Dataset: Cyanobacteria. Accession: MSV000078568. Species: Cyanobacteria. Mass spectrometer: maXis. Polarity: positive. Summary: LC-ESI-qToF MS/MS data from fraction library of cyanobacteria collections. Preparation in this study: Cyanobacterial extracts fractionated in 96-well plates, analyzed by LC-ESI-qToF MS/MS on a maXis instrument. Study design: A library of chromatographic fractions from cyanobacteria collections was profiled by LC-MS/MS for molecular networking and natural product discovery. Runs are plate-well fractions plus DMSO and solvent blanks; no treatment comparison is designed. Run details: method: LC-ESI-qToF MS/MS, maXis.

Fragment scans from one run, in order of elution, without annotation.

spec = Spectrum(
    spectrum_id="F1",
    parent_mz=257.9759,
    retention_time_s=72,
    mz=[100.937, 107.999, 109.103, 132.965, 133.944, 134.954, 135.891, 135.951, 136.900, 138.994, 146.957, 149.095, 149.942, 152.950, 162.947, 164.924, 167.957, 178.945, 178.992, 179.069, 179.955, 180.051, 180.937, 192.060, 196.069, 196.953, 202.132, 212.966, 215.186, 217.115, 218.934, 219.105, 232.955, 235.016, 239.147, 255.163],
    intensity=[6, 9, 7, 8, 7, 33, 10, 8, 6, 7, 6, 8, 12, 6, 7, 7, 7, 100, 8, 8, 8, 7, 18, 6, 6, 11, 7, 11, 6, 6, 7, 6, 7, 7, 7, 10]
)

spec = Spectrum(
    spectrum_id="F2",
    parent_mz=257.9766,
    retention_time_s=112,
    mz=[100.931, 109.063, 111.078, 133.915, 134.954, 136.946, 136.970, 141.091, 143.947, 165.162, 167.949, 173.945, 177.947, 178.945, 179.959, 180.958, 182.080, 189.162, 196.955, 197.949, 198.950, 200.196, 208.179, 209.986, 212.963, 215.000, 217.118, 219.098, 220.211, 220.941, 225.097, 234.044, 239.030, 256.140, 256.175, 256.226],
    intensity=[7, 9, 7, 7, 32, 13, 9, 7, 10, 12, 8, 10, 7, 100, 18, 7, 8, 9, 20, 8, 7, 9, 10, 9, 8, 8, 8, 8, 7, 8, 10, 7, 7, 8, 7, 7]
)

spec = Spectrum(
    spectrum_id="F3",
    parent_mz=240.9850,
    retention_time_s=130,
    mz=[111.078, 124.960, 133.087, 135.113, 143.041, 143.995, 150.948, 156.961, 161.958, 162.972, 163.975, 164.011, 164.105, 164.962, 165.088, 171.974, 175.107, 175.951, 176.937, 178.954, 180.981, 199.082, 202.059, 205.157, 217.966, 223.140, 224.178, 239.098, 239.141, 240.982],
    intensity=[7, 6, 8, 6, 8, 6, 6, 9, 6, 100, 12, 6, 5, 7, 6, 7, 6, 6, 8, 4, 25, 8, 6, 5, 9, 7, 6, 6, 9, 8]
)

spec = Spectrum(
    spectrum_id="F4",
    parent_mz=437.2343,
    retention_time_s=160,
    mz=[131.950, 133.087, 151.066, 163.145, 173.077, 195.073, 198.165, 201.016, 216.749, 231.969, 240.103, 243.044, 247.897, 249.105, 253.107, 259.101, 262.860, 263.057, 294.058, 299.025, 309.166, 333.186, 339.134, 358.070, 360.167, 367.994, 372.836, 379.150, 390.130, 392.161, 396.037, 409.103, 416.248, 417.253, 435.361, 437.235],
    intensity=[5, 5, 5, 5, 5, 5, 8, 6, 6, 6, 6, 5, 5, 5, 6, 5, 5, 6, 6, 5, 5, 6, 6, 5, 5, 7, 5, 5, 6, 5, 5, 6, 6, 6, 6, 100]
)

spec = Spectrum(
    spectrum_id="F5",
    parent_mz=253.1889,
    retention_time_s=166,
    mz=[106.074, 109.098, 123.123, 130.125, 140.071, 141.091, 148.108, 154.122, 160.928, 161.055, 165.102, 166.106, 167.133, 170.148, 173.122, 174.111, 179.083, 182.111, 183.111, 184.117, 191.110, 197.113, 199.037, 208.190, 210.105, 212.062, 214.131, 217.197, 219.043, 224.151, 235.141, 235.175, 243.184, 251.117, 251.175, 253.190],
    intensity=[8, 17, 9, 8, 8, 8, 10, 9, 11, 8, 63, 8, 9, 9, 8, 8, 10, 11, 23, 9, 8, 10, 11, 8, 11, 9, 9, 8, 8, 8, 8, 8, 8, 20, 24, 100]
)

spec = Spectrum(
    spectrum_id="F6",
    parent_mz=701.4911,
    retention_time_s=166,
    mz=[145.098, 152.994, 171.124, 184.947, 210.148, 237.194, 245.069, 273.130, 296.219, 299.128, 323.019, 334.185, 351.226, 352.170, 377.128, 379.142, 393.186, 393.265, 409.228, 415.156, 417.799, 433.838, 439.340, 474.176, 488.134, 523.091, 530.277, 574.668, 592.133, 606.149, 660.130, 662.116, 698.355, 699.222, 699.422, 701.491],
    intensity=[6, 6, 5, 5, 5, 6, 5, 7, 5, 5, 6, 7, 7, 5, 5, 6, 5, 5, 6, 6, 5, 5, 7, 5, 6, 6, 5, 6, 6, 8, 5, 5, 5, 9, 8, 100]
)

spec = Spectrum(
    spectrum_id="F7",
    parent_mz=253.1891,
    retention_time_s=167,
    mz=[93.056, 95.035, 98.080, 105.073, 112.993, 138.051, 147.114, 148.047, 153.127, 155.109, 160.119, 164.075, 165.100, 166.105, 173.080, 174.011, 175.118, 179.120, 179.840, 183.111, 191.066, 195.117, 197.121, 198.047, 200.041, 214.070, 215.077, 216.102, 217.190, 219.182, 224.017, 233.119, 233.140, 235.136, 251.169, 253.189],
    intensity=[6, 6, 5, 5, 5, 5, 6, 5, 5, 6, 5, 7, 49, 5, 6, 5, 6, 5, 5, 11, 5, 6, 9, 5, 5, 7, 6, 5, 5, 5, 5, 5, 5, 6, 8, 100]
)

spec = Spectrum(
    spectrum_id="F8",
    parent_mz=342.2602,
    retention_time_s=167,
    mz=[103.050, 123.116, 131.008, 137.070, 145.876, 151.066, 156.067, 165.091, 178.008, 182.097, 185.111, 227.135, 230.135, 231.091, 239.030, 258.154, 267.192, 283.151, 295.175, 297.087, 297.238, 300.155, 300.275, 301.280, 311.189, 318.218, 321.283, 323.255, 325.113, 333.138, 339.145, 340.014, 340.169, 340.270, 340.759, 342.261],
    intensity=[8, 8, 7, 7, 7, 8, 8, 8, 9, 9, 7, 8, 8, 8, 8, 9, 7, 9, 9, 8, 8, 7, 7, 9, 7, 8, 8, 8, 26, 8, 10, 8, 17, 11, 7, 100]
)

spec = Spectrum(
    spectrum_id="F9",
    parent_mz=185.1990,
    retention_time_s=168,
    mz=[97.964, 104.962, 115.057, 115.120, 127.092, 138.049, 141.948, 142.074, 143.089, 143.961, 144.081, 146.115, 149.972, 165.076, 166.077, 167.107, 168.138, 168.983, 173.059, 175.113, 182.124, 182.977, 185.200],
    intensity=[10, 5, 3, 14, 4, 4, 5, 4, 3, 4, 5, 5, 4, 5, 4, 5, 4, 4, 4, 3, 3, 4, 100]
)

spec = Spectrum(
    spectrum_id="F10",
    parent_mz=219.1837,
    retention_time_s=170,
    mz=[89.023, 89.955, 103.051, 105.069, 123.985, 125.029, 128.056, 130.057, 130.921, 132.079, 134.951, 134.969, 136.058, 140.993, 144.140, 149.107, 153.024, 156.085, 161.115, 162.965, 165.088, 168.049, 169.076, 173.033, 176.929, 176.998, 178.949, 179.051, 195.021, 200.126, 201.129, 203.082, 204.103, 217.098, 219.184],
    intensity=[4, 4, 7, 15, 4, 4, 4, 6, 4, 4, 4, 5, 4, 6, 8, 9, 5, 5, 4, 4, 4, 6, 4, 5, 4, 4, 4, 4, 5, 4, 4, 5, 5, 10, 100]
)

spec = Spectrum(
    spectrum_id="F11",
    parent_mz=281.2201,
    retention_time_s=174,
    mz=[105.067, 106.072, 110.055, 115.121, 123.051, 124.058, 136.071, 137.014, 145.019, 146.085, 166.087, 173.057, 178.114, 191.140, 193.132, 194.141, 200.109, 204.098, 205.129, 207.152, 210.113, 211.141, 212.106, 213.102, 213.161, 221.104, 230.066, 234.882, 238.111, 243.939, 245.075, 255.195, 265.205, 279.155, 279.205, 281.220],
    intensity=[14, 10, 8, 8, 15, 7, 8, 8, 10, 9, 8, 8, 8, 8, 20, 10, 8, 8, 27, 8, 8, 28, 8, 8, 19, 8, 8, 10, 8, 8, 8, 9, 9, 12, 29, 100]
)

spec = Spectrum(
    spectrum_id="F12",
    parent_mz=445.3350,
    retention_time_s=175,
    mz=[104.058, 105.066, 138.041, 138.128, 158.088, 175.118, 178.027, 199.085, 205.041, 214.131, 217.162, 219.037, 245.218, 250.996, 254.115, 271.106, 271.225, 283.988, 291.188, 307.670, 336.153, 365.116, 368.276, 369.224, 370.299, 374.671, 401.261, 402.224, 424.195, 428.212, 442.298, 443.217, 443.247, 443.285, 443.329, 445.334],
    intensity=[12, 14, 11, 10, 16, 33, 10, 11, 10, 12, 10, 10, 11, 10, 10, 11, 10, 11, 10, 13, 10, 12, 17, 10, 10, 11, 13, 11, 11, 10, 13, 11, 19, 15, 17, 100]
)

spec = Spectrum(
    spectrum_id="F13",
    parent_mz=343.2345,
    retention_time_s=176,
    mz=[95.048, 105.068, 139.039, 143.026, 147.077, 159.088, 170.042, 173.095, 180.077, 192.137, 212.149, 217.094, 221.169, 225.135, 227.129, 229.131, 230.139, 234.120, 239.170, 243.072, 252.170, 252.192, 255.143, 261.200, 267.088, 273.158, 280.114, 282.156, 283.174, 301.099, 310.241, 313.228, 324.156, 328.147, 341.222, 343.237],
    intensity=[8, 11, 8, 7, 8, 7, 8, 8, 7, 7, 8, 7, 7, 14, 8, 8, 8, 8, 7, 7, 7, 7, 8, 7, 9, 12, 7, 7, 7, 7, 8, 9, 8, 7, 32, 100]
)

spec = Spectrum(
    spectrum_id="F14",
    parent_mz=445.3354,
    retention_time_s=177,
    mz=[98.092, 100.119, 112.091, 116.069, 134.095, 138.964, 158.094, 166.084, 167.032, 167.068, 175.117, 185.050, 195.059, 202.047, 203.053, 206.128, 207.204, 227.144, 232.096, 257.138, 274.219, 281.171, 294.070, 295.110, 332.706, 348.110, 361.175, 368.264, 388.260, 407.093, 407.317, 415.204, 425.171, 443.211, 443.290, 445.337],
    intensity=[8, 7, 8, 13, 10, 7, 7, 11, 7, 8, 10, 7, 7, 7, 7, 7, 10, 7, 7, 10, 7, 8, 7, 8, 7, 7, 7, 8, 8, 7, 7, 7, 10, 15, 8, 100]
)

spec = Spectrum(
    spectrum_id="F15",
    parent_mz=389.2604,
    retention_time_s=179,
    mz=[61.087, 105.068, 151.099, 167.102, 185.103, 197.135, 205.172, 215.081, 217.062, 223.121, 232.059, 241.112, 241.158, 242.133, 244.103, 255.183, 255.226, 259.114, 270.105, 288.207, 293.107, 309.124, 319.654, 325.158, 325.262, 326.264, 327.267, 330.035, 344.164, 345.130, 347.686, 354.224, 381.225, 387.192, 387.262, 389.259],
    intensity=[4, 14, 6, 4, 7, 6, 4, 5, 4, 5, 5, 5, 4, 5, 4, 32, 5, 7, 5, 5, 5, 5, 5, 5, 100, 17, 7, 5, 5, 5, 5, 5, 5, 6, 6, 17]
)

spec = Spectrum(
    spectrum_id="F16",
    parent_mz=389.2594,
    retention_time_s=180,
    mz=[185.106, 255.185, 325.263, 326.265, 327.267, 387.217, 387.262, 389.260],
    intensity=[8, 9, 100, 18, 5, 5, 5, 24]
)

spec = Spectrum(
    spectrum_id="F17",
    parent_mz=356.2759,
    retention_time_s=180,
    mz=[105.068, 133.099, 135.076, 137.098, 140.074, 161.047, 163.082, 166.122, 167.107, 212.120, 222.147, 225.198, 243.106, 255.181, 256.114, 267.135, 269.092, 282.190, 286.156, 287.079, 287.175, 293.124, 298.123, 299.121, 305.099, 310.094, 313.108, 322.743, 336.218, 336.252, 337.208, 338.213, 354.211, 354.239, 354.714, 356.276],
    intensity=[13, 6, 6, 6, 5, 7, 7, 7, 6, 6, 5, 8, 6, 6, 7, 6, 6, 6, 6, 7, 7, 8, 6, 6, 7, 7, 6, 7, 6, 6, 6, 7, 13, 26, 7, 100]
)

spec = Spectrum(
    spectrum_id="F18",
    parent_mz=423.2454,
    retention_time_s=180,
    mz=[105.068, 133.100, 175.110, 184.041, 185.101, 187.157, 188.043, 228.120, 249.117, 255.108, 257.121, 259.149, 266.223, 297.213, 300.122, 326.192, 336.065, 358.186, 359.246, 360.248, 361.249, 366.270, 368.177, 376.273, 385.219, 393.245, 398.266, 405.178, 406.182, 413.685, 421.156, 421.196, 421.251, 421.307, 421.353, 423.248],
    intensity=[21, 8, 8, 10, 8, 8, 8, 8, 8, 11, 10, 9, 12, 8, 21, 11, 8, 9, 100, 34, 11, 8, 8, 8, 9, 8, 8, 22, 10, 9, 12, 9, 18, 10, 11, 31]
)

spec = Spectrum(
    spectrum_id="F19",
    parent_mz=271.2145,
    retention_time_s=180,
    mz=[103.047, 105.068, 112.037, 119.086, 121.100, 132.085, 137.107, 139.074, 156.074, 158.955, 159.118, 186.086, 186.994, 187.149, 192.134, 197.130, 201.139, 203.152, 207.126, 209.070, 221.083, 223.198, 228.123, 236.217, 238.188, 246.119, 247.727, 253.179, 254.219, 268.192, 268.730, 269.108, 269.201, 269.260, 271.215],
    intensity=[7, 7, 10, 8, 7, 12, 7, 7, 8, 7, 10, 7, 9, 9, 7, 8, 18, 7, 9, 7, 8, 7, 7, 7, 8, 8, 7, 7, 8, 7, 10, 7, 31, 9, 100]
)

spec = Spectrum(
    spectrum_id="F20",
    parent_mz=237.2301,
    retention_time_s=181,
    mz=[97.075, 99.088, 106.070, 110.057, 111.074, 113.074, 123.010, 128.022, 128.873, 144.057, 147.056, 151.068, 156.092, 158.113, 161.128, 163.071, 165.138, 167.155, 168.158, 169.076, 177.016, 177.990, 179.045, 179.099, 181.169, 190.134, 200.055, 208.133, 213.069, 216.055, 221.042, 221.098, 232.843, 235.135, 235.214, 237.232],
    intensity=[14, 6, 5, 7, 5, 5, 7, 6, 5, 6, 9, 5, 7, 6, 6, 5, 6, 16, 7, 5, 6, 6, 8, 6, 11, 9, 6, 7, 7, 6, 6, 5, 5, 6, 6, 100]
)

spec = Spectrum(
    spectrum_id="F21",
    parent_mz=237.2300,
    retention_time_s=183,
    mz=[103.052, 105.070, 123.003, 125.952, 131.081, 133.080, 133.098, 134.974, 138.095, 160.956, 162.087, 163.033, 163.107, 165.152, 166.146, 167.159, 182.057, 189.065, 190.085, 196.089, 196.139, 200.128, 201.025, 203.107, 209.989, 217.194, 217.990, 218.157, 220.134, 220.882, 221.113, 222.108, 222.184, 235.140, 235.212, 237.230],
    intensity=[3, 4, 4, 4, 4, 5, 3, 3, 4, 5, 4, 5, 4, 4, 4, 14, 3, 4, 3, 4, 4, 4, 4, 4, 5, 4, 4, 3, 4, 4, 4, 4, 4, 3, 4, 100]
)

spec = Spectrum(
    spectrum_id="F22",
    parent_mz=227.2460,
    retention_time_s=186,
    mz=[96.087, 101.103, 105.065, 114.969, 115.121, 128.141, 130.155, 141.088, 144.959, 155.039, 157.168, 158.952, 163.066, 166.958, 168.132, 171.180, 181.129, 183.966, 185.118, 186.083, 186.955, 188.106, 189.164, 194.059, 194.104, 196.097, 204.104, 208.938, 210.145, 211.138, 211.165, 221.157, 225.232, 227.248],
    intensity=[1, 2, 2, 1, 2, 1, 1, 2, 2, 1, 12, 1, 2, 2, 1, 3, 1, 1, 1, 2, 1, 1, 1, 2, 2, 1, 2, 2, 1, 1, 1, 1, 1, 100]
)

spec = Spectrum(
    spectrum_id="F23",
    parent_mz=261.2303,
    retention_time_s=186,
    mz=[103.047, 105.069, 106.073, 107.085, 109.102, 113.989, 128.137, 130.157, 148.971, 148.991, 157.174, 158.163, 170.172, 173.895, 176.072, 181.121, 185.099, 189.125, 190.139, 202.123, 205.164, 205.189, 214.148, 217.156, 218.116, 221.083, 222.105, 234.123, 236.159, 250.120, 251.131, 251.718, 259.284, 261.231],
    intensity=[2, 8, 2, 2, 2, 2, 2, 3, 2, 2, 4, 2, 2, 2, 2, 3, 2, 2, 2, 2, 3, 2, 2, 2, 2, 2, 2, 2, 2, 2, 2, 3, 3, 100]
)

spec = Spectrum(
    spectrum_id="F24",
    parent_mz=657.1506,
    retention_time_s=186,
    mz=[163.148, 190.128, 244.125, 246.113, 277.068, 283.197, 286.125, 293.181, 332.187, 337.091, 344.343, 381.132, 383.233, 390.208, 392.224, 398.182, 409.195, 499.251, 503.270, 539.671, 541.092, 541.141, 542.162, 551.222, 551.311, 557.303, 567.111, 570.148, 598.115, 598.670, 611.649, 612.373, 639.677, 642.348, 654.430, 657.153],
    intensity=[5, 5, 5, 7, 5, 5, 5, 6, 5, 5, 5, 5, 7, 6, 6, 5, 5, 5, 5, 6, 5, 7, 5, 5, 5, 6, 5, 11, 5, 6, 5, 6, 5, 5, 5, 100]
)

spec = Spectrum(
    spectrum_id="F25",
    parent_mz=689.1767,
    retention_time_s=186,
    mz=[198.151, 231.030, 231.118, 267.143, 268.091, 287.170, 289.185, 301.089, 307.187, 350.148, 370.196, 392.279, 400.203, 422.193, 447.150, 477.771, 488.736, 491.318, 543.117, 544.120, 544.166, 554.152, 555.159, 556.139, 576.157, 578.166, 593.160, 598.132, 601.356, 615.144, 635.219, 642.988, 648.141, 670.356, 687.371, 689.182],
    intensity=[11, 10, 10, 10, 9, 11, 11, 10, 10, 10, 9, 9, 10, 10, 10, 12, 11, 12, 12, 20, 13, 34, 15, 13, 10, 12, 10, 14, 12, 14, 10, 13, 11, 10, 22, 100]
)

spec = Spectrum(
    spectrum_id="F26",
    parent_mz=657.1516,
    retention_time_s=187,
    mz=[149.093, 154.082, 190.085, 231.100, 233.119, 263.122, 297.114, 313.194, 326.243, 339.218, 345.216, 367.227, 386.208, 412.674, 416.809, 427.700, 452.220, 493.129, 499.212, 502.182, 523.742, 524.681, 535.252, 538.106, 538.175, 542.147, 553.291, 562.222, 569.150, 569.751, 613.196, 622.851, 646.416, 655.301, 655.450, 657.152],
    intensity=[3, 3, 3, 3, 3, 3, 3, 3, 3, 3, 3, 3, 3, 3, 3, 3, 3, 3, 3, 3, 3, 3, 4, 3, 4, 3, 3, 4, 4, 3, 3, 3, 3, 3, 3, 100]
)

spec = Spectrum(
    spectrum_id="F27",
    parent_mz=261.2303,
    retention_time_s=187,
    mz=[104.058, 106.058, 110.948, 114.053, 130.155, 152.948, 157.172, 173.098, 174.074, 175.070, 178.075, 185.047, 191.077, 197.138, 203.107, 205.092, 205.164, 208.199, 215.120, 216.069, 229.092, 229.131, 232.111, 235.209, 242.111, 243.128, 243.169, 246.160, 252.218, 255.150, 259.201, 259.271, 261.230],
    intensity=[3, 6, 3, 4, 4, 3, 4, 4, 4, 5, 6, 4, 4, 4, 3, 3, 6, 4, 5, 3, 5, 5, 5, 6, 8, 4, 5, 5, 5, 5, 4, 4, 100]
)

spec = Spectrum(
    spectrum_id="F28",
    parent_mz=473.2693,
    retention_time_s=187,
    mz=[105.090, 134.096, 137.066, 155.089, 160.003, 166.056, 189.953, 201.039, 259.171, 270.207, 281.040, 293.110, 294.202, 298.003, 310.235, 311.284, 315.201, 320.107, 338.244, 342.058, 352.125, 369.121, 385.009, 386.111, 401.159, 410.308, 413.212, 438.240, 442.224, 456.833, 470.276, 471.242, 471.321, 471.378, 471.515, 473.270],
    intensity=[7, 11, 7, 8, 7, 12, 8, 7, 7, 7, 7, 7, 7, 8, 7, 7, 7, 8, 10, 7, 9, 7, 7, 8, 11, 7, 7, 8, 13, 9, 11, 7, 11, 7, 7, 100]
)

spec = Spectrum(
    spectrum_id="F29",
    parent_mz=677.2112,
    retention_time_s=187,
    mz=[125.896, 171.067, 182.151, 188.019, 196.178, 208.093, 255.114, 308.184, 321.165, 327.157, 381.273, 432.202, 446.213, 497.590, 503.303, 517.143, 518.146, 526.182, 550.154, 563.818, 575.143, 579.311, 587.182, 590.175, 599.138, 604.182, 605.196, 625.322, 650.170, 656.775, 658.363, 660.284, 663.510, 675.286, 675.369, 677.213],
    intensity=[7, 7, 8, 8, 7, 8, 7, 7, 7, 7, 7, 7, 7, 7, 7, 33, 11, 7, 7, 8, 8, 8, 8, 11, 7, 9, 7, 7, 8, 8, 11, 8, 7, 9, 12, 100]
)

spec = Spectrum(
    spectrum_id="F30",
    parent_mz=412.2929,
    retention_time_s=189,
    mz=[101.063, 105.067, 147.112, 151.124, 156.045, 164.108, 166.046, 183.057, 188.087, 192.099, 213.116, 255.030, 262.225, 272.140, 273.120, 295.097, 297.203, 308.229, 331.245, 333.178, 334.127, 339.152, 342.216, 343.230, 359.204, 362.130, 366.217, 377.137, 383.133, 384.292, 390.791, 393.159, 394.253, 409.291, 410.276, 412.293],
    intensity=[7, 7, 7, 6, 6, 6, 6, 7, 6, 6, 6, 7, 11, 11, 7, 7, 6, 12, 6, 7, 6, 7, 44, 20, 8, 6, 7, 6, 6, 7, 7, 7, 6, 9, 9, 100]
)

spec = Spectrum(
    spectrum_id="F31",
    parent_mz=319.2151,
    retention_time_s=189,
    mz=[103.054, 104.056, 105.068, 133.103, 134.095, 146.095, 159.088, 162.971, 164.963, 167.099, 179.087, 179.107, 179.125, 188.158, 215.147, 232.133, 236.009, 240.985, 243.173, 257.109, 262.175, 269.707, 271.117, 275.115, 275.295, 277.082, 286.184, 299.193, 300.210, 301.183, 307.227, 317.156, 317.185, 317.210, 317.258, 319.215],
    intensity=[10, 14, 24, 12, 11, 10, 9, 22, 10, 11, 15, 10, 11, 12, 10, 10, 14, 37, 10, 13, 10, 10, 14, 13, 11, 10, 10, 10, 10, 15, 12, 10, 27, 15, 68, 100]
)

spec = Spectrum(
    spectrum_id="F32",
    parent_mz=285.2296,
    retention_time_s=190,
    mz=[95.087, 97.075, 103.056, 105.068, 114.104, 129.029, 149.134, 163.117, 167.127, 172.065, 181.167, 202.081, 203.184, 206.099, 206.155, 207.100, 207.176, 209.093, 215.152, 220.096, 221.187, 222.999, 226.146, 237.159, 241.189, 243.202, 249.184, 250.187, 251.199, 253.081, 259.091, 267.198, 274.120, 277.243, 283.241, 285.231],
    intensity=[8, 9, 10, 34, 9, 9, 13, 8, 8, 8, 15, 8, 7, 11, 7, 12, 8, 8, 17, 9, 10, 11, 8, 9, 9, 9, 11, 8, 10, 8, 10, 8, 8, 8, 9, 100]
)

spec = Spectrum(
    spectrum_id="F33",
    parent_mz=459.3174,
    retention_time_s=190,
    mz=[105.070, 107.035, 125.843, 147.107, 149.129, 152.031, 173.135, 192.132, 214.099, 223.109, 235.158, 259.172, 266.171, 272.134, 311.153, 313.140, 336.098, 339.042, 356.211, 357.708, 371.200, 409.091, 422.140, 422.177, 423.695, 433.249, 434.659, 440.262, 441.307, 442.300, 456.325, 457.151, 457.243, 457.286, 457.338, 459.319],
    intensity=[9, 6, 6, 7, 6, 6, 10, 6, 6, 7, 8, 6, 7, 6, 9, 7, 7, 6, 7, 7, 6, 7, 7, 6, 6, 6, 7, 8, 21, 7, 7, 6, 8, 9, 14, 100]
)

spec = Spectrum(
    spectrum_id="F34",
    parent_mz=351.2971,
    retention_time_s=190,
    mz=[57.969, 105.067, 122.058, 134.092, 137.091, 147.121, 148.076, 159.110, 161.102, 174.050, 178.048, 178.120, 179.152, 185.096, 189.169, 208.067, 211.130, 217.112, 232.135, 236.137, 247.204, 260.195, 263.211, 264.165, 273.110, 278.225, 281.219, 282.225, 291.738, 309.110, 319.259, 331.195, 333.202, 349.192, 349.289, 351.297],
    intensity=[10, 20, 6, 7, 7, 6, 7, 7, 8, 8, 7, 8, 6, 7, 6, 7, 7, 7, 12, 7, 8, 7, 25, 7, 7, 7, 26, 11, 7, 8, 8, 8, 7, 21, 16, 100]
)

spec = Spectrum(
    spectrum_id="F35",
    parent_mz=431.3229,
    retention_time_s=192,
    mz=[105.069, 119.042, 121.027, 132.074, 143.091, 156.080, 179.091, 183.100, 191.120, 200.103, 210.078, 217.188, 227.108, 233.161, 245.124, 261.101, 276.101, 291.086, 302.126, 313.154, 343.196, 351.900, 387.116, 400.071, 403.778, 414.264, 418.162, 420.238, 421.290, 428.243, 428.282, 428.322, 429.172, 429.261, 429.310, 431.324],
    intensity=[20, 10, 10, 11, 10, 13, 10, 11, 10, 11, 10, 13, 11, 10, 9, 10, 11, 11, 10, 9, 11, 10, 10, 12, 11, 9, 11, 10, 10, 9, 9, 17, 11, 34, 12, 100]
)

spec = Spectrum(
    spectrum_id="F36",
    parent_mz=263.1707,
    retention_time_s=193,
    mz=[105.070, 120.024, 123.085, 134.958, 140.999, 158.045, 166.087, 177.109, 181.091, 182.076, 183.084, 184.168, 189.931, 193.168, 195.189, 196.786, 197.026, 198.087, 203.056, 203.102, 205.089, 208.122, 211.139, 212.991, 213.069, 216.103, 219.081, 238.750, 243.125, 247.079, 248.135, 261.129, 261.170, 261.226, 261.259, 263.171],
    intensity=[6, 6, 6, 7, 7, 7, 5, 7, 7, 8, 8, 7, 6, 5, 6, 6, 7, 7, 6, 6, 9, 5, 8, 8, 7, 5, 6, 8, 8, 6, 8, 11, 9, 6, 5, 100]
)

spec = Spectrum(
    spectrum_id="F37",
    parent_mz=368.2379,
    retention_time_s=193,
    mz=[106.072, 107.081, 121.066, 126.984, 135.117, 147.104, 153.056, 159.040, 162.093, 170.095, 198.070, 199.147, 217.092, 218.107, 228.108, 263.218, 277.207, 282.147, 289.066, 289.133, 289.187, 290.082, 291.102, 291.168, 293.215, 309.155, 311.224, 342.175, 343.214, 350.225, 354.186, 355.164, 365.189, 366.207, 366.260, 368.240],
    intensity=[6, 6, 9, 8, 6, 6, 7, 6, 6, 6, 6, 6, 6, 7, 6, 6, 7, 7, 6, 6, 7, 6, 7, 10, 11, 6, 7, 6, 8, 9, 6, 6, 6, 12, 11, 100]
)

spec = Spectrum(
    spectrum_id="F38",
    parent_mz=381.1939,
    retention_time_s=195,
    mz=[105.069, 115.082, 150.091, 177.146, 181.129, 183.076, 197.124, 206.085, 245.034, 250.226, 258.080, 259.018, 278.221, 279.086, 280.195, 285.210, 286.166, 296.202, 308.170, 313.211, 319.270, 320.068, 324.115, 333.233, 335.155, 337.154, 338.335, 340.232, 343.158, 354.285, 355.292, 361.242, 363.787, 378.770, 379.206, 381.199],
    intensity=[43, 13, 12, 12, 11, 11, 12, 12, 12, 19, 14, 13, 13, 11, 11, 19, 13, 14, 12, 11, 13, 13, 12, 13, 12, 11, 12, 13, 12, 57, 12, 13, 12, 14, 21, 100]
)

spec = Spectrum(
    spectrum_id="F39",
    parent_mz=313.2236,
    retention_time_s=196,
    mz=[95.030, 105.067, 115.123, 165.100, 173.073, 174.074, 176.144, 179.179, 183.119, 197.145, 197.175, 197.997, 201.074, 203.144, 206.174, 207.115, 213.066, 219.093, 219.211, 220.093, 229.128, 234.148, 235.144, 243.147, 245.162, 251.129, 253.097, 258.157, 261.178, 270.096, 273.153, 279.125, 279.229, 293.148, 311.268, 313.225],
    intensity=[9, 10, 10, 28, 25, 9, 9, 9, 9, 9, 10, 12, 26, 10, 9, 9, 9, 9, 9, 9, 8, 10, 15, 39, 9, 10, 10, 9, 9, 15, 8, 10, 9, 10, 27, 100]
)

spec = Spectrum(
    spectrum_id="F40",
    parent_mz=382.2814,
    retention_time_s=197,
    mz=[96.066, 105.069, 159.078, 165.098, 166.046, 179.011, 190.126, 192.149, 196.993, 206.131, 207.132, 213.140, 215.115, 224.088, 228.186, 265.182, 265.224, 266.061, 279.086, 302.134, 314.226, 319.219, 321.201, 322.187, 328.717, 336.215, 339.214, 350.204, 350.278, 354.290, 355.285, 364.208, 364.276, 380.208, 380.250, 382.283],
    intensity=[4, 8, 4, 5, 4, 4, 4, 4, 4, 4, 4, 4, 7, 4, 4, 4, 4, 4, 4, 4, 4, 5, 4, 4, 4, 4, 4, 4, 4, 26, 10, 4, 11, 5, 7, 100]
)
